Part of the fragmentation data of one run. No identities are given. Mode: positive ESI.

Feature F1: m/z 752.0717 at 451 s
752.075 | 1000; 744.037 | 355; 743.554 | 598; 423.346 | 294; 328.262 | 645; 299.238 | 617; 243.171 | 290; 231.197 | 341; 176.134 | 290; 174.157 | 533; 173.151 | 444; 159.137 | 290; 117.093 | 841; 115.115 | 547

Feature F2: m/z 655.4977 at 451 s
655.491 | 857; 567.442 | 420; 534.723 | 622; 504.300 | 546; 411.358 | 529; 339.281 | 471; 285.289 | 580; 278.181 | 428; 221.133 | 672; 217.146 | 513; 197.873 | 538; 133.086 | 1000; 117.089 | 723; 87.047 | 437

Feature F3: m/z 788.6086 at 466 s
788.601 | 853; 786.580 | 618; 772.572 | 765; 769.565 | 618; 600.440 | 608; 414.767 | 657; 381.220 | 608; 231.202 | 657; 188.103 | 569; 173.152 | 882; 142.169 | 618; 118.093 | 598; 117.092 | 951; 115.113 | 1000

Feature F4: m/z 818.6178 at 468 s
818.614 | 1000; 802.591 | 126; 625.834 | 179; 609.329 | 140; 558.419 | 155; 498.358 | 126; 442.884 | 134; 348.248 | 126; 303.901 | 134; 205.202 | 147; 178.116 | 129; 177.120 | 211; 125.136 | 132; 102.061 | 126

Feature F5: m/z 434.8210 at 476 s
391.339 | 391; 299.245 | 304; 277.859 | 304; 272.701 | 435; 261.950 | 360; 214.154 | 335; 195.142 | 311; 185.132 | 466; 175.950 | 311; 173.153 | 776; 145.123 | 466; 117.090 | 1000; 115.111 | 727; 103.110 | 379

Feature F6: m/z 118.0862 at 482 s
118.087 | 1000; 79.753 | 35

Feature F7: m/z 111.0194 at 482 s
109.018 | 206; 108.887 | 110; 102.119 | 125; 101.071 | 96; 101.037 | 206; 100.011 | 522; 97.954 | 463; 97.014 | 1000; 95.938 | 382; 89.006 | 397; 74.974 | 441

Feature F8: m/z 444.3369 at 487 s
409.344 | 171; 313.271 | 166; 234.175 | 221; 231.204 | 157; 231.047 | 160; 212.881 | 157; 175.134 | 829; 173.158 | 152; 118.095 | 163; 117.091 | 1000; 115.120 | 152; 95.056 | 188; 85.103 | 166; 83.083 | 152

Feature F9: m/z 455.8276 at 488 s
249.197 | 193; 243.176 | 335; 234.174 | 248; 231.196 | 222; 214.156 | 207; 185.134 | 179; 176.137 | 174; 175.134 | 550; 173.154 | 365; 117.091 | 1000; 116.115 | 209; 115.112 | 810; 101.096 | 333; 81.030 | 190

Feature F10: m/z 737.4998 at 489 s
630.202 | 333; 593.393 | 322; 349.258 | 373; 347.280 | 322; 291.269 | 328; 234.176 | 322; 233.173 | 328; 182.094 | 333; 175.133 | 571; 174.156 | 316; 173.152 | 1000; 117.091 | 599; 115.112 | 554; 101.096 | 424

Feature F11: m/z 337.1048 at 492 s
337.107 | 1000; 267.874 | 303; 247.881 | 344; 243.177 | 377; 221.136 | 369; 209.973 | 295; 199.111 | 353; 195.092 | 353; 190.900 | 361; 169.158 | 410; 161.134 | 565; 156.992 | 549; 151.091 | 303; 85.099 | 533

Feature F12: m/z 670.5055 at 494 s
670.507 | 1000; 626.515 | 225; 587.312 | 217; 536.807 | 217; 388.900 | 202; 371.235 | 221; 364.796 | 205; 333.189 | 205; 316.233 | 217; 252.190 | 271; 233.182 | 275; 204.999 | 322; 134.088 | 244; 127.146 | 260

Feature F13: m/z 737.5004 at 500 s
733.560 | 500; 596.467 | 509; 534.622 | 555; 524.339 | 500; 482.860 | 573; 357.231 | 509; 349.252 | 955; 233.177 | 900; 231.159 | 646; 184.889 | 582; 175.138 | 691; 173.152 | 1000; 117.092 | 582; 115.112 | 973

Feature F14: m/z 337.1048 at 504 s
337.106 | 1000; 297.233 | 301; 260.863 | 212; 252.873 | 140; 251.014 | 166; 224.882 | 73; 221.077 | 228; 194.914 | 192; 184.881 | 238; 132.988 | 285

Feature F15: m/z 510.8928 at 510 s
349.258 | 119; 291.223 | 146; 289.237 | 101; 251.187 | 125; 233.175 | 322; 231.194 | 234; 203.166 | 122; 185.134 | 131; 175.134 | 415; 174.153 | 148; 173.154 | 968; 117.091 | 611; 115.112 | 1000; 101.096 | 154

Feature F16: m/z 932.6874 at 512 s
932.682 | 1000; 700.447 | 214; 696.244 | 248; 554.831 | 226; 552.759 | 218; 524.867 | 222; 524.362 | 244; 383.253 | 197; 371.820 | 209; 351.848 | 261; 324.896 | 222; 173.151 | 261; 117.089 | 192; 115.109 | 201

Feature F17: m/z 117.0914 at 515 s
98.966 | 1000

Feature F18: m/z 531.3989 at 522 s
529.377 | 345; 296.893 | 223; 291.212 | 400; 247.168 | 229; 233.174 | 590; 185.143 | 219; 176.138 | 494; 175.132 | 932; 173.151 | 558; 117.091 | 1000; 115.111 | 765; 115.074 | 300; 114.879 | 232; 101.098 | 390

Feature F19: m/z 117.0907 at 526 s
106.521 | 1000

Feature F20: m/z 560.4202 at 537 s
349.258 | 110; 291.219 | 163; 233.173 | 292; 203.171 | 112; 175.133 | 534; 174.156 | 94; 173.154 | 467; 118.095 | 115; 117.091 | 1000; 116.117 | 137; 115.112 | 444; 115.075 | 111; 108.088 | 114; 101.096 | 152

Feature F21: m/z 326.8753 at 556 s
325.233 | 347; 282.822 | 218; 279.911 | 231; 253.920 | 204; 220.867 | 299; 215.882 | 326; 192.907 | 395; 190.905 | 422; 189.048 | 218; 158.966 | 1000; 143.107 | 388; 120.986 | 408; 107.970 | 374; 90.978 | 415

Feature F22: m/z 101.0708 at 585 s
101.071 | 1000; 100.111 | 215

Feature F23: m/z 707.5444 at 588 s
707.552 | 1000; 705.478 | 257; 704.997 | 236; 704.501 | 259; 704.001 | 347; 322.263 | 178; 243.178 | 294; 231.190 | 181; 219.207 | 192; 200.953 | 192; 175.136 | 211; 173.154 | 407; 117.090 | 375; 115.113 | 361

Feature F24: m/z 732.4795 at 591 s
730.816 | 42; 700.478 | 58; 699.988 | 124; 699.872 | 53; 699.489 | 414; 698.988 | 766; 698.486 | 1000; 697.504 | 42; 690.967 | 45; 362.927 | 36; 226.950 | 53; 208.915 | 36; 115.112 | 53; 102.071 | 37

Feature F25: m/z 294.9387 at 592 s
276.261 | 349; 251.191 | 384; 237.103 | 123; 226.951 | 740; 158.963 | 514; 128.150 | 41; 93.070 | 363; 90.978 | 1000

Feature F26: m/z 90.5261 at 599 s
88.024 | 1000; 87.003 | 112; 79.017 | 472

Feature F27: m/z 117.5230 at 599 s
115.971 | 643; 114.954 | 900; 113.967 | 486; 112.963 | 515; 111.970 | 743; 110.031 | 243; 100.024 | 586; 99.945 | 386; 98.019 | 1000; 82.011 | 814

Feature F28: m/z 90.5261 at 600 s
89.024 | 64; 88.024 | 1000; 88.003 | 52; 87.004 | 125; 79.093 | 34; 79.018 | 333

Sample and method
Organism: Homo sapiens
Mass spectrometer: maXis
Time: week 8
Treatment: personal products resumed
Method: C18 positive ESI, maXis Q-TOF
Material: skin swab, Armpit
Clinical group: healthy
Dataset: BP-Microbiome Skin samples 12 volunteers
